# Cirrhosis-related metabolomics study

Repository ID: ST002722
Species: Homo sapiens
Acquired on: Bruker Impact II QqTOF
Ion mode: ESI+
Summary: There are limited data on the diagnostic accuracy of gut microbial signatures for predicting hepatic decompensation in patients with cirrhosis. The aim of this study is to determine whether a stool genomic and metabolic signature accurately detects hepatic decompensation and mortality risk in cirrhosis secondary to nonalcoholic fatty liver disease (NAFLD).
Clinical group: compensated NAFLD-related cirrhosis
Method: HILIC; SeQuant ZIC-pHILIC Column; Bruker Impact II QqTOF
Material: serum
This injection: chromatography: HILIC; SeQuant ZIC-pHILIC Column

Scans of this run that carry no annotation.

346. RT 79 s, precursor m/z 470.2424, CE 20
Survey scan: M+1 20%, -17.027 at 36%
[(127.1105 100)  (111.1165 19)  (69.0699 16)  (109.1010 12)  (435.2050 7)  (128.1137 7)  (325.0964 6)  (129.1264 4)  (453.2149 4)  (419.2099 3)]

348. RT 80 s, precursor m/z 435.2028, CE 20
[(127.1116 100)]

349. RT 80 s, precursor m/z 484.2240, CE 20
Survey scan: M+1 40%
[(127.1103 100)  (143.1044 76)  (128.1130 19)  (111.1163 16)]

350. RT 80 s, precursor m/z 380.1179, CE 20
[(380.1222 100)]

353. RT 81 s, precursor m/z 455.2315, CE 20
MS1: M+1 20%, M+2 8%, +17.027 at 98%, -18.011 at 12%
[(111.1166 100)  (69.0698 73)  (127.1111 40)  (129.1256 13)  (112.1202 9)  (309.1001 9)  (113.0962 9)]

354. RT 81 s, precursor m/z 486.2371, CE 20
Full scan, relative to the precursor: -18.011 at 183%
[(127.1105 100)  (143.1049 78)  (109.1009 15)  (128.1140 14)  (111.1159 14)]

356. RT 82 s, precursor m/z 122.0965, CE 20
[(122.0958 100)]

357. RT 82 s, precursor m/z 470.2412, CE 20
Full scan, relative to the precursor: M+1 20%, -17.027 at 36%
[(127.1105 100)  (111.1164 47)  (69.0698 38)  (109.1009 12)  (129.1261 8)  (419.2105 7)  (128.1136 7)  (435.2036 7)  (309.1001 6)  (325.0954 6)  (437.2197 5)  (453.2153 5)  (455.2292 4)  (112.1197 3)  (70.0737 3)  (307.0840 2)  (143.1043 2)]

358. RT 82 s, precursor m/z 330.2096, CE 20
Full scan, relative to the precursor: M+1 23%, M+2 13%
[(91.0540 100)]

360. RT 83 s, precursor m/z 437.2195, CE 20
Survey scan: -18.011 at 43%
[(198.9901 100)  (71.0857 99)]

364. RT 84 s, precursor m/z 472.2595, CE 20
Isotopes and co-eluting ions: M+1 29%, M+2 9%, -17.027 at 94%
[(111.1165 100)  (127.1102 98)  (69.0698 67)  (129.1258 15)  (419.2111 14)  (309.0994 12)  (455.2298 11)  (109.1009 11)  (128.1136 11)  (112.1198 10)  (437.2205 9)  (143.1051 7)  (325.0965 6)  (435.2050 6)  (70.0732 4)  (327.1119 3)  (453.2164 3)  (438.2244 3)  (420.2159 3)  (456.2337 3)  (310.1050 2)]

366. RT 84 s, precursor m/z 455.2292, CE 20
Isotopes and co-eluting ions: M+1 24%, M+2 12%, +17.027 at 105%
[(111.1168 100)  (69.0697 74)  (127.1097 22)  (309.1006 13)  (129.1272 9)]

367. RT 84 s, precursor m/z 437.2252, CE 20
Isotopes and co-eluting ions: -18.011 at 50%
[(69.0701 100)  (71.0858 52)]

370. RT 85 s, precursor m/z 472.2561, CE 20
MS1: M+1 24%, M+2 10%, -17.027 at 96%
[(111.1163 100)  (127.1101 80)  (69.0696 70)  (129.1253 16)  (143.1044 16)  (419.2101 16)  (309.0995 12)  (437.2213 12)  (109.1008 11)  (455.2291 11)  (128.1139 9)  (112.1195 7)  (325.0953 6)  (435.2039 5)  (70.0730 3)  (453.2166 3)  (420.2164 3)  (83.0850 3)  (125.0946 2)  (327.1082 2)  (438.2245 2)  (97.1007 2)]

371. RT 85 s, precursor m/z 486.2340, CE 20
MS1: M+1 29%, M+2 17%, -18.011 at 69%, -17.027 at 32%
[(127.1106 100)  (143.1048 43)  (109.1016 15)  (128.1129 12)  (325.0958 10)  (111.1163 8)  (125.0950 8)  (69.0702 7)  (469.2112 7)  (451.2005 6)]

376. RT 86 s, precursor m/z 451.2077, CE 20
[(125.0945 100)  (111.1164 97)  (69.0698 96)  (127.1103 85)]

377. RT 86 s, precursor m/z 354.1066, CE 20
[(274.1432 100)  (354.1029 95)  (189.0531 45)]

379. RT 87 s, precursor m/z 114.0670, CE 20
[(114.0665 100)]

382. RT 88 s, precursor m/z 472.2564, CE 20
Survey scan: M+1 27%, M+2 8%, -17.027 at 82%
[(111.1165 100)  (69.0698 68)  (127.1106 54)  (143.1048 36)  (419.2098 18)  (129.1260 15)  (309.1018 13)  (437.2192 12)  (455.2308 8)  (112.1198 8)  (109.1011 8)  (125.0949 6)  (97.1008 5)  (83.0854 5)  (128.1142 5)  (420.2157 4)  (70.0732 4)  (325.0953 3)  (435.2039 3)  (144.1078 3)  (327.1098 3)  (456.2323 2)]

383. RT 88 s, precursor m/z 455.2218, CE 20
[(111.1168 100)  (69.0700 74)  (127.1103 19)  (129.1261 13)  (112.1200 11)  (309.1022 11)]

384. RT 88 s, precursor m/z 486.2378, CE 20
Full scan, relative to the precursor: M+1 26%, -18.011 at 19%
[(127.1104 100)  (143.1045 25)  (109.1011 18)  (128.1143 10)  (111.1164 10)  (325.0959 7)  (469.2134 5)  (69.0700 5)  (451.1998 4)  (125.0956 4)]

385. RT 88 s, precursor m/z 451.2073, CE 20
[(125.0947 100)  (111.1169 76)  (127.1103 63)  (69.0700 50)  (451.2016 28)]

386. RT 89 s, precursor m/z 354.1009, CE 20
[(354.1009 100)  (274.1437 61)]

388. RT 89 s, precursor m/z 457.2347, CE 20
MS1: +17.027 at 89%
[(111.1168 100)  (69.0698 92)  (129.1249 17)  (112.1193 14)]

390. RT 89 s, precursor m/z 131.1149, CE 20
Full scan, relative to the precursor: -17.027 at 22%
[(86.0963 100)]

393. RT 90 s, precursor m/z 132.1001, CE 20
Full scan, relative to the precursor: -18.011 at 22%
[(86.0959 100)]

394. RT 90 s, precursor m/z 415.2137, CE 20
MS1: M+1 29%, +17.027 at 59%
[(119.0843 100)]

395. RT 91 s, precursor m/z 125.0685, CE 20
[(125.0689 100)]

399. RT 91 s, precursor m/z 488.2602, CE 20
[(127.1102 100)  (109.1009 22)  (111.1167 20)  (143.1046 15)  (69.0701 12)  (128.1143 9)  (453.2131 8)  (325.0956 7)  (363.1725 6)  (471.2269 6)  (145.1203 6)  (419.2322 5)  (475.2955 5)  (309.1031 4)]

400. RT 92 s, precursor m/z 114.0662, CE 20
[(114.0663 100)  (70.0650 76)]

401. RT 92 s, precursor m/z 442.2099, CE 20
[(115.0749 100)]

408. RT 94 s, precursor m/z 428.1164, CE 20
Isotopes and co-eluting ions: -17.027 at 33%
[(206.0462 100)  (223.0741 52)  (119.0838 10)]

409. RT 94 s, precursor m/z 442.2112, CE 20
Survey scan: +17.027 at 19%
[(115.0744 100)]

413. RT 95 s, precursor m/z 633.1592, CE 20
[(223.0733 100)  (206.0464 60)  (428.1162 15)  (224.0755 10)  (411.0851 10)  (207.0502 6)  (225.0690 6)]

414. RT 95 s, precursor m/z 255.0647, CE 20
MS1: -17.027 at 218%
[(141.0527 100)]

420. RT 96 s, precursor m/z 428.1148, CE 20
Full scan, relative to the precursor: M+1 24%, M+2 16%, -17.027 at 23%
[(206.0463 100)  (223.0736 62)  (207.0504 8)  (208.0425 6)  (224.0747 5)]

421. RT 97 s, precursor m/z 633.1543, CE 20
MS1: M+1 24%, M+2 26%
[(223.0731 100)  (206.0462 47)  (428.1174 13)  (411.0901 9)  (224.0761 8)  (207.0490 4)  (208.0442 4)  (225.0703 4)]

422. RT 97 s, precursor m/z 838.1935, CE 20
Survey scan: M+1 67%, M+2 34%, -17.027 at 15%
[(223.0730 100)  (428.1151 88)  (206.0460 23)  (411.0906 22)  (429.1169 16)  (633.1598 15)  (224.0763 7)  (225.0694 6)  (430.1142 6)  (616.1312 4)  (634.1605 4)]

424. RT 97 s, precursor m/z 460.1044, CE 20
[(238.0363 100)]

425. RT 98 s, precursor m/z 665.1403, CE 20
[(255.0635 100)  (238.0378 89)  (223.0721 70)  (442.2119 54)  (206.0433 25)]

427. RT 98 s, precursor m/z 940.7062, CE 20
[(223.0738 100)  (428.1151 88)  (633.1581 48)  (206.0452 35)  (429.1222 19)]

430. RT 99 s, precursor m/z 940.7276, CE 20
[(428.1180 100)  (223.0736 81)  (633.1577 64)  (206.0466 42)  (634.1599 21)  (411.0889 19)  (429.1172 17)]

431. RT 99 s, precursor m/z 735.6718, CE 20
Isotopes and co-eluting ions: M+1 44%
[(223.0729 100)]

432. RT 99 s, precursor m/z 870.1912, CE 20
[(442.2092 100)  (460.1081 73)  (428.1170 67)  (255.0630 66)  (459.2349 59)  (223.0744 54)]

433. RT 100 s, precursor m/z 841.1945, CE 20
[(223.0729 100)  (428.1161 83)  (411.0892 21)  (429.1212 19)  (206.0462 18)  (224.0748 15)  (633.1553 14)  (430.1112 12)  (225.0704 7)  (635.1498 6)  (634.1592 5)  (412.0922 5)]

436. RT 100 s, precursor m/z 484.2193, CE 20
[(127.1105 100)  (109.1022 11)  (143.1035 9)]

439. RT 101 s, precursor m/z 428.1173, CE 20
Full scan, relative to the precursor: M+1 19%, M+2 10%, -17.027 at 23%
[(206.0465 100)  (223.0730 51)  (207.0496 8)  (208.0425 6)  (224.0754 5)  (225.0696 3)]

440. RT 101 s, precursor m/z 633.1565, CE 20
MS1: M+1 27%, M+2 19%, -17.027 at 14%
[(223.0733 100)  (206.0468 54)  (428.1161 13)  (411.0909 10)  (224.0759 10)  (207.0488 6)  (225.0706 5)  (429.1186 3)]

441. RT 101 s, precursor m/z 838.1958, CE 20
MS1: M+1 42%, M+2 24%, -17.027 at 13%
[(223.0731 100)  (428.1168 83)  (411.0903 19)  (429.1183 15)  (633.1568 14)  (206.0463 11)  (224.0751 10)  (430.1140 10)  (225.0694 6)  (634.1594 5)  (412.0908 4)  (616.1356 3)  (635.1519 2)  (413.0877 2)]

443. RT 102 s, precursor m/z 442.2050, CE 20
[(115.0748 100)  (116.0776 9)  (71.0863 7)]

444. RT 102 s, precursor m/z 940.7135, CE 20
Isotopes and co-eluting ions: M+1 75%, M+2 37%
[(428.1165 100)  (223.0732 96)  (633.1546 51)  (411.0883 27)  (206.0459 27)  (634.1559 23)  (429.1179 16)  (430.1196 16)  (224.0768 15)]

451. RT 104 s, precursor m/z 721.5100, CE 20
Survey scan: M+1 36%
[(721.5109 100)  (663.4536 75)  (664.4681 45)]

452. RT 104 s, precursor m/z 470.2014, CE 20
[(127.1107 100)  (129.0891 50)  (109.1026 24)  (69.0699 20)  (83.0848 17)  (111.1177 16)]

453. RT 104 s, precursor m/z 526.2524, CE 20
[(463.2339 100)  (287.1986 72)  (464.2345 31)  (288.2047 12)]

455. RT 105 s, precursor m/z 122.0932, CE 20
[(122.0955 100)]

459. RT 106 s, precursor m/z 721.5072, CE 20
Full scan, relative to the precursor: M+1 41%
[(663.4551 100)  (721.5059 67)  (664.4584 41)  (607.3938 13)]

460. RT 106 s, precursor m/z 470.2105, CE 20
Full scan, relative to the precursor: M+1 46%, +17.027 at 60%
[(127.1104 100)  (129.0890 69)  (109.1010 16)  (69.0701 14)  (128.1137 14)  (111.1167 13)  (111.0794 10)]

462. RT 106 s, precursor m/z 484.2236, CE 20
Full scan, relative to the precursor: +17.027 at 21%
[(143.1048 100)  (127.1105 67)  (111.1166 45)  (69.0700 41)  (125.0951 21)  (97.1015 14)  (109.1009 12)  (451.2026 12)  (433.1882 10)  (323.0796 8)  (341.0932 7)]

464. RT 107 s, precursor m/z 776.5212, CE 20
[(776.5166 100)  (371.1033 90)  (114.0659 56)  (445.1188 51)  (355.0709 50)  (741.4799 43)  (372.1024 31)  (429.0863 27)  (485.3107 26)  (742.4813 25)]

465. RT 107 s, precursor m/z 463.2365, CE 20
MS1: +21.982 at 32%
[(287.1997 100)]
